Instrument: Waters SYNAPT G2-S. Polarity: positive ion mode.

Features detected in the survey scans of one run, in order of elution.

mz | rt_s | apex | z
1131.283 | 8 | 1.0e3 | -
981.256 | 11 | 2.0e3 | -
1128.282 | 11 | 1.1e3 | -
949.268 | 11 | 1.4e3 | -
1095.301 | 12 | 9.5e2 | -
801.229 | 19 | 1.0e3 | 1
1170.314 | 19 | 1.0e3 | -
1131.289 | 20 | 9.4e2 | -
950.264 | 21 | 1.0e3 | -
1095.298 | 22 | 1.3e3 | -
1096.302 | 27 | 1.1e3 | -
875.251 | 28 | 1.5e3 | -
982.263 | 30 | 1.2e3 | -
1056.272 | 30 | 1.3e3 | -
874.252 | 38 | 1.1e3 | -
1056.266 | 40 | 1.6e3 | -
1022.285 | 42 | 1.1e3 | -
1130.289 | 43 | 1.0e3 | -
948.269 | 49 | 1.3e3 | -
160.047 | 50 | 1.5e3 | -
1056.272 | 50 | 1.4e3 | -
835.220 | 51 | 9.7e2 | -
1129.290 | 51 | 1.2e3 | -
177.055 | 55 | 9.0e2 | -
982.258 | 57 | 1.5e3 | -
1128.281 | 58 | 9.3e2 | -
980.255 | 59 | 1.9e3 | -
983.254 | 61 | 1.1e3 | -
981.256 | 61 | 1.8e3 | -
909.236 | 61 | 1.0e3 | 1
835.230 | 62 | 9.1e2 | -
949.263 | 62 | 1.2e3 | -
1057.273 | 62 | 1.1e3 | -
980.259 | 67 | 1.6e3 | -
1129.288 | 69 | 1.1e3 | 1
1024.280 | 69 | 1.0e3 | -
834.220 | 71 | 2.2e3 | -
982.254 | 72 | 1.7e3 | -
1095.298 | 72 | 9.3e2 | -
949.269 | 79 | 9.7e2 | -
